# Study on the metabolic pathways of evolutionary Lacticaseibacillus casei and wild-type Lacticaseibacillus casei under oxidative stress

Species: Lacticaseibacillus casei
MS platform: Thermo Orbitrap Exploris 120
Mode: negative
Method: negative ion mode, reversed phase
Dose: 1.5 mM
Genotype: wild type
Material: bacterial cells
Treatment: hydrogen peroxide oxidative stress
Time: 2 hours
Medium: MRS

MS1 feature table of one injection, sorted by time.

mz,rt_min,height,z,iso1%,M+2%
638.2816,3.46,1.2e6,1,28,16
440.2519,3.46,1.2e6,1,21,-
429.2357,3.46,9.7e5,1,21,-
172.0769,3.46,9.7e5,-,-,-
72.2658,3.46,9.6e5,-,-,-
350.1722,3.46,6.2e5,-,-,-
478.2419,3.46,5.1e5,-,-,-
389.1831,3.46,4.9e5,-,-,-
954.4612,3.46,4.5e5,2,91,-
824.4336,3.46,4.5e5,1,39,-
814.7935,3.46,4.2e5,-,-,-
541.2996,3.46,1.3e6,1,26,-
190.0875,3.46,1.1e6,-,-,-
724.3172,3.46,9.7e5,1,34,-
454.2674,3.46,8.6e5,1,26,-
659.3086,3.46,7.1e5,1,38,-
686.3667,3.46,6.5e5,1,38,-
801.3860,3.46,5.8e5,1,40,-
699.3613,3.46,4.3e5,1,45,-
770.4066,3.47,1.9e6,1,37,-
215.1039,3.47,1.8e6,-,-,-
754.4123,3.47,1.3e6,1,39,-
229.1195,3.47,1.1e6,-,-,-
480.2832,3.47,8.6e5,1,28,-
519.2672,3.47,6.1e5,-,-,-
646.2563,3.47,5.3e5,-,-,-
427.2564,3.47,5.1e5,-,-,-
327.1353,3.47,4.8e5,-,-,-
243.0988,3.47,4.6e5,-,-,-
397.2459,3.47,3.2e6,1,20,-
259.1302,3.47,2.9e6,1,12,-
304.1041,3.47,1.2e6,1,15,-
399.1888,3.47,9.9e5,1,25,-
334.1177,3.47,6.4e5,-,-,-
518.2623,3.47,6.1e5,-,-,-
302.1515,3.47,6.0e5,-,-,-
606.7635,3.47,5.0e5,2,66,-
247.0727,3.47,4.9e5,-,-,-
910.9160,3.47,4.3e5,2,86,-
585.2681,3.47,4.1e5,-,-,-
501.2568,3.48,1.1e6,-,-,-
525.3048,3.48,1.1e6,1,28,-
525.2322,3.48,5.8e5,-,-,-
564.2313,3.48,5.1e5,1,37,-
511.2891,3.48,3.2e6,1,24,-
715.2791,3.48,2.5e6,1,33,11
243.1716,3.48,9.8e5,-,-,-
479.2151,3.48,7.4e5,1,29,-
197.0933,3.48,6.9e5,-,-,-
413.2407,3.48,5.1e5,-,-,-
169.9919,3.49,2.0e6,-,-,-
300.0993,3.49,1.8e6,1,23,-
691.3427,3.49,1.6e6,1,41,-
202.0722,3.49,1.3e6,-,-,-
126.0020,3.49,7.6e5,-,-,-
588.7463,3.49,6.0e5,2,49,-
633.2904,3.49,5.9e5,1,50,-
645.2749,3.49,4.7e5,-,-,-
207.0301,3.49,2.5e6,1,12,-
275.1039,3.49,1.5e6,-,-,-
567.2790,3.49,1.4e6,1,30,-
772.3814,3.49,9.3e5,2,105,-
882.3559,3.49,5.4e5,1,56,-
358.1774,3.49,5.3e5,-,-,-
225.0407,3.49,5.0e5,-,-,-
485.1898,3.49,4.3e5,-,-,-
477.1630,3.49,4.3e5,-,-,-
483.2465,3.50,3.4e6,1,24,-
305.0703,3.50,3.0e6,1,13,-
277.0962,3.50,1.4e6,-,-,-
342.1672,3.50,1.1e6,-,-,-
844.4342,3.50,7.1e5,1,58,-
197.1297,3.50,6.5e5,-,-,-
455.2512,3.50,5.0e5,-,-,-
721.3173,3.50,2.6e6,1,35,-
642.3480,3.50,4.9e5,-,-,-
502.2685,3.50,4.6e5,-,-,-
736.3908,3.50,4.4e5,1,52,-
304.1153,3.50,4.1e5,-,-,-
634.2564,3.50,2.0e6,1,36,11
356.0988,3.50,1.5e6,1,17,-
915.4243,3.50,8.7e5,1,53,20
770.3587,3.50,6.9e5,-,-,-
173.0933,3.51,1.2e6,-,-,-
130.0874,3.51,1.1e6,-,-,-
427.2195,3.51,8.1e5,-,-,-
508.2413,3.51,6.0e5,-,-,-
721.3540,3.51,4.6e5,1,36,-
320.1617,3.51,2.0e6,1,19,-
328.2244,3.51,1.9e6,1,17,-
439.2206,3.51,1.4e6,1,21,-
312.1567,3.51,1.3e6,-,-,-
300.1357,3.51,9.6e5,-,-,-
542.2474,3.51,8.5e5,1,27,-
492.2574,3.51,7.6e5,1,23,-
565.2635,3.51,7.2e5,1,35,-
482.2987,3.51,6.8e5,1,26,-
491.1787,3.51,6.0e5,-,-,-
448.2310,3.51,5.7e5,1,25,-
520.2518,3.51,5.7e5,1,24,-
535.2406,3.51,4.6e5,1,40,-
858.4011,3.52,3.1e6,1,46,12
406.1388,3.52,5.6e5,-,-,-
364.2008,3.52,5.6e5,-,-,-
334.1774,3.52,5.2e5,-,-,-
705.3946,3.52,4.2e5,1,42,-
326.1723,3.52,2.2e6,1,15,-
674.3161,3.52,1.8e6,1,36,-
178.0510,3.52,1.4e6,-,-,-
362.1489,3.52,9.6e5,1,16,32
75.8203,3.52,6.3e5,-,-,-
362.1356,3.52,4.8e5,-,-,-
210.0772,3.52,4.2e5,-,-,-
315.1200,3.53,2.3e6,1,14,-
892.4545,3.53,2.2e6,2,91,-
357.2142,3.53,1.6e6,1,17,-
462.2464,3.53,4.6e5,-,-,-
385.2459,3.53,4.1e5,-,-,-
573.2885,3.53,9.0e5,1,22,-
378.1671,3.53,8.1e5,1,17,-
70.3699,3.53,4.8e5,-,-,-
723.3688,3.53,4.1e5,-,-,-
371.2299,3.54,8.6e5,1,21,-
652.3678,3.54,8.0e5,1,49,-
415.1989,3.54,6.2e5,-,-,-
233.0569,3.54,5.6e5,-,-,-
584.2133,3.54,5.6e5,1,36,38
273.1457,3.54,4.1e5,-,-,-
441.2356,3.54,1.6e6,1,19,-
202.9753,3.54,9.8e5,-,-,-
366.1800,3.54,6.0e5,-,-,-
421.2088,3.54,5.6e5,-,-,-
340.2242,3.54,4.1e5,-,-,-
657.3259,3.55,2.8e6,1,36,8
626.3520,3.55,2.4e6,1,31,5
358.1983,3.55,2.2e6,1,19,-
332.1253,3.55,1.9e6,-,-,-
884.4565,3.55,1.7e6,2,90,-
344.2189,3.55,1.3e6,1,16,-
589.2375,3.55,1.1e6,2,56,-
404.1464,3.55,8.5e5,1,25,-
83.7094,3.55,5.2e5,-,-,-
449.2040,3.55,5.0e5,-,-,-
464.2249,3.55,4.6e5,-,-,-
751.4368,3.55,4.4e5,-,-,-
75.0088,3.55,3.4e6,-,-,-
577.2634,3.55,1.1e6,1,28,30
673.3409,3.55,7.3e5,1,39,-
452.2153,3.55,6.4e5,-,-,-
675.2635,3.55,5.4e5,-,-,-
366.1458,3.55,4.1e5,-,-,-
602.3064,3.56,9.2e5,1,33,-
350.1850,3.56,6.9e5,-,-,-
696.3463,3.56,6.0e5,2,67,-
197.1296,3.56,1.5e6,1,11,-
542.3201,3.56,9.5e5,1,31,-
188.0929,3.56,7.1e5,-,-,-
556.3367,3.56,6.7e5,-,-,-
242.1164,3.56,6.6e5,-,-,-
342.2396,3.56,6.0e5,-,-,-
567.3150,3.56,5.4e5,-,-,-
756.3330,3.56,5.2e5,1,41,-
580.2986,3.56,5.0e5,-,-,-
273.0880,3.56,4.4e5,-,-,-
309.1071,3.56,4.1e5,-,-,-
470.2621,3.57,3.1e6,1,24,-
400.2088,3.57,1.7e6,1,23,-
304.1150,3.57,1.3e6,1,14,-
390.1306,3.57,1.0e6,1,24,-
819.3726,3.57,9.3e5,1,61,24
336.1696,3.57,6.0e5,-,-,-
667.4028,3.57,5.3e5,1,39,-
766.3746,3.57,2.3e6,2,86,-
431.2299,3.57,2.1e6,1,27,-
473.2256,3.57,1.2e6,1,27,34
598.2151,3.57,1.1e6,1,28,-
74.0389,3.57,8.4e5,-,-,-
562.2519,3.57,7.9e5,1,34,-
737.3475,3.57,6.1e5,1,38,-
275.1037,3.57,5.1e5,-,-,-
611.3778,3.57,4.7e5,-,-,-
372.2139,3.57,3.3e6,1,18,-
243.1351,3.57,1.3e6,1,14,-
559.2159,3.57,6.2e5,-,-,-
293.1144,3.58,2.3e6,1,17,-
227.0132,3.58,2.2e6,1,10,-
229.1559,3.58,1.3e6,1,9,-
391.1975,3.58,7.5e5,-,-,-
537.2683,3.58,6.7e5,-,-,-
651.2993,3.58,6.4e5,1,38,-
611.2573,3.58,5.3e5,1,36,-
435.2244,3.58,5.1e5,-,-,-
376.1515,3.58,4.6e5,-,-,-
751.3638,3.58,2.1e6,1,39,-
684.3856,3.58,1.2e6,1,39,-
356.1826,3.58,1.1e6,1,19,-
525.3044,3.58,1.0e6,1,27,-
491.2150,3.59,3.4e6,1,27,-
645.2894,3.59,1.3e6,1,38,-
771.3684,3.59,1.2e6,1,42,-
249.0882,3.59,1.1e6,-,-,-
667.8344,3.59,7.6e5,1,25,-
415.2197,3.59,7.6e5,-,-,-
480.2828,3.59,7.5e5,-,-,-
842.4049,3.59,4.8e5,1,38,-
621.2901,3.59,2.1e6,1,32,28
417.2143,3.59,1.0e6,-,-,-
409.2092,3.59,8.4e5,1,20,-
631.3197,3.59,8.0e5,-,-,-
527.1917,3.59,6.3e5,1,32,-
650.2503,3.59,5.9e5,1,39,-
819.4262,3.59,5.1e5,1,49,-
440.2149,3.59,5.0e5,-,-,-
230.0671,3.59,4.7e5,-,-,-
372.1779,3.60,6.1e5,-,-,-
454.2671,3.60,5.1e5,-,-,-
174.0772,3.60,4.8e5,-,-,-
461.1679,3.60,3.1e6,1,23,-
478.2308,3.61,1.8e6,1,24,-
488.2516,3.61,1.3e6,-,-,-
374.1483,3.61,4.2e5,-,-,-
836.4317,3.61,3.0e6,1,48,14
581.2949,3.61,1.7e6,1,24,25
525.2487,3.61,1.6e6,1,37,37
532.2782,3.61,4.2e5,1,53,-
391.2098,3.62,2.0e6,1,20,-
715.2825,3.62,8.2e5,1,35,-
603.2786,3.62,7.9e5,1,31,-
153.0194,3.62,6.0e5,-,-,-
514.2885,3.62,6.0e5,-,-,-
869.4609,3.62,4.9e5,1,45,-
736.3896,3.62,3.2e6,1,46,11
342.2397,3.62,3.0e6,1,17,-
378.2166,3.62,1.5e6,1,19,28
482.2141,3.62,8.3e5,1,28,-
362.2085,3.62,7.7e5,1,23,-
186.1136,3.62,7.0e5,-,-,-
194.0459,3.62,6.0e5,1,19,-
454.2309,3.62,5.1e5,-,-,-
423.2250,3.63,1.3e6,1,23,-
250.0721,3.63,7.9e5,-,-,-
565.1201,3.63,7.2e5,1,31,-
346.1409,3.63,5.7e5,-,-,-
263.1038,3.63,5.6e5,-,-,-
826.3270,3.63,4.9e5,1,42,-
665.3156,3.63,2.4e6,1,35,36
675.3452,3.63,2.2e6,1,31,10
492.2574,3.63,5.5e5,-,-,-
602.2104,3.63,4.8e5,-,-,-
592.2418,3.63,4.7e5,-,-,-
383.1936,3.63,4.6e5,-,-,-
913.4874,3.64,9.2e5,1,43,14
317.1718,3.64,9.2e5,-,-,-
236.0565,3.64,8.8e5,-,-,-
257.1507,3.64,6.2e5,-,-,-
512.2370,3.64,5.2e5,1,30,-
592.7363,3.64,4.9e5,2,46,-
640.3317,3.64,4.5e5,-,-,-
338.0882,3.64,1.4e6,1,16,-
227.1038,3.64,9.8e5,-,-,-
560.2730,3.64,6.2e5,-,-,-
527.2257,3.64,5.9e5,-,-,-
883.4479,3.64,5.4e5,2,87,-
427.2561,3.64,4.7e5,-,-,-
601.2994,3.64,1.8e6,1,29,-
364.1877,3.64,9.1e5,-,-,-
615.3152,3.64,8.0e5,1,40,-
559.2982,3.64,5.0e5,1,34,-
566.7509,3.64,5.0e5,2,50,-
586.2880,3.64,4.4e5,-,-,-
411.2251,3.64,4.1e5,-,-,-
625.3215,3.65,1.9e6,1,29,32
561.2780,3.65,7.1e5,-,-,-
635.3529,3.65,5.7e5,-,-,-
522.3300,3.65,5.2e5,1,27,-
641.2971,3.65,5.1e5,1,36,-
526.3251,3.65,5.0e5,-,-,-
656.2977,3.65,2.7e6,2,70,-
174.0772,3.65,2.0e6,-,-,-
207.0776,3.65,1.4e6,1,11,-
618.2786,3.65,1.0e6,1,34,-
164.0718,3.65,8.9e5,-,-,-
755.3967,3.65,8.8e5,1,45,-
519.2103,3.65,7.6e5,1,32,-
244.0827,3.65,7.1e5,-,-,-
406.1986,3.65,5.1e5,-,-,-
316.1670,3.65,4.3e5,-,-,-
709.3427,3.66,3.1e6,1,32,32
957.5135,3.66,1.5e6,1,47,20
411.2613,3.66,6.6e5,-,-,-
348.1928,3.66,4.8e5,-,-,-
535.1096,3.66,4.7e5,-,-,-
334.1773,3.66,2.6e6,1,19,-
202.1085,3.66,1.8e6,1,10,-
212.0929,3.66,1.7e6,1,14,-
551.2839,3.66,1.4e6,1,29,-
311.0805,3.66,1.2e6,1,15,31
551.2151,3.66,9.6e5,1,39,-
828.3999,3.66,9.1e5,1,39,17
723.3323,3.66,4.3e5,1,47,-
229.1194,3.66,4.1e5,-,-,-
225.1133,3.67,1.6e6,1,16,-
657.3265,3.67,1.6e6,1,43,11
397.2456,3.67,1.4e6,-,-,-
192.0666,3.67,8.1e5,-,-,-
468.2465,3.67,5.2e5,-,-,-
629.3302,3.67,4.1e5,1,44,-
390.1670,3.67,1.0e6,-,-,-
648.3015,3.67,5.5e5,2,57,-
616.2450,3.68,3.3e6,1,35,10
392.1828,3.68,2.2e6,1,18,-
679.3762,3.68,9.4e5,1,28,-
718.3678,3.68,5.8e5,-,-,-
671.3031,3.68,5.3e5,-,-,-
514.3247,3.68,4.6e5,-,-,-
805.4455,3.68,4.2e5,-,-,-
900.4479,3.68,2.9e6,1,51,16
669.3473,3.68,2.3e6,1,36,37
455.2149,3.68,1.9e6,1,18,-
530.2390,3.68,1.5e6,1,32,33
497.3348,3.68,1.1e6,1,33,-
918.4470,3.69,1.1e6,1,46,19
85.0658,3.69,9.9e5,-,-,-
263.1499,3.69,4.1e5,-,-,-
753.3689,3.69,3.1e6,1,37,36
849.4710,3.69,1.3e6,1,47,-
431.2300,3.69,7.9e5,1,28,-
378.2032,3.69,7.4e5,1,19,-
199.0588,3.69,7.3e5,-,-,-
222.0772,3.69,7.1e5,-,-,-
266.1146,3.69,7.0e5,-,-,-
255.9362,3.69,5.5e5,-,-,-
285.1321,3.69,4.3e5,-,-,-
287.1249,3.70,5.1e5,-,-,-
535.2786,3.70,4.5e5,1,34,-
130.0874,3.70,1.6e6,-,-,-
439.2927,3.70,6.7e5,-,-,-
304.1767,3.70,4.3e5,-,-,-
687.4202,3.71,3.4e6,1,37,10
374.2083,3.71,1.9e6,1,23,-
255.1351,3.71,8.8e5,1,14,-
652.3315,3.71,6.2e5,-,-,-
341.1913,3.71,5.9e5,-,-,-
437.2770,3.71,5.4e5,1,24,-
927.5026,3.71,5.1e5,1,58,-
433.1861,3.71,4.3e5,-,-,-
178.0511,3.71,4.1e5,-,-,-
723.4025,3.71,1.9e6,1,35,-
121.0295,3.72,2.9e6,1,8,-
797.3948,3.72,2.3e6,1,34,37
397.2094,3.72,1.1e6,1,18,-
189.0769,3.72,8.1e5,-,-,-
539.2640,3.72,7.4e5,1,45,45
490.2774,3.72,4.9e5,1,21,-
524.2731,3.72,4.6e5,-,-,-
250.1085,3.72,4.1e5,-,-,-
372.1564,3.72,3.3e6,1,20,-
637.2267,3.72,1.1e6,1,38,-
376.2243,3.72,9.7e5,1,23,-
763.4708,3.72,7.6e5,1,50,-
298.1298,3.72,6.5e5,-,-,-
84.0440,3.72,5.3e5,-,-,-
316.1668,3.72,4.3e5,-,-,-
412.2011,3.72,4.2e5,1,27,-
477.2356,3.72,4.1e5,-,-,-
117.0194,3.72,1.1e6,-,-,-
195.0776,3.72,1.0e6,-,-,-
356.2553,3.72,9.8e5,1,21,-
392.2322,3.72,6.5e5,1,15,36
483.2461,3.72,4.7e5,-,-,-
976.5477,3.72,4.6e5,1,52,-
685.3186,3.73,2.3e6,2,62,-
488.2626,3.73,1.4e6,-,-,-
390.1670,3.73,1.2e6,1,26,-
971.5285,3.73,7.9e5,1,40,17
130.0510,3.73,7.4e5,-,-,-
243.0987,3.73,6.2e5,-,-,-
565.2991,3.73,5.4e5,-,-,-
455.2512,3.73,1.5e6,1,22,-
641.2917,3.73,1.5e6,2,68,-
585.3044,3.73,1.3e6,1,33,-
84.0443,3.73,1.1e6,-,-,-
792.3705,3.73,7.6e5,1,55,63
491.2294,3.73,6.5e5,-,-,-
326.1722,3.73,6.4e5,-,-,-
206.0822,3.73,6.0e5,1,22,-
732.3947,3.73,5.0e5,-,-,-
368.1614,3.73,4.7e5,1,23,-
84.1559,3.73,4.6e5,-,-,-
203.0020,3.73,4.2e5,-,-,-
767.4288,3.74,2.9e6,1,41,9
841.4215,3.74,1.4e6,1,41,45
575.2711,3.74,1.4e6,2,61,-
201.0881,3.74,9.4e5,1,11,19
443.1938,3.74,5.4e5,1,37,-
812.4424,3.74,3.3e6,1,50,11
625.3362,3.74,2.4e6,1,35,8
173.0820,3.74,7.1e5,-,-,-
443.1575,3.74,4.9e5,-,-,-
685.3671,3.74,4.7e5,1,42,-
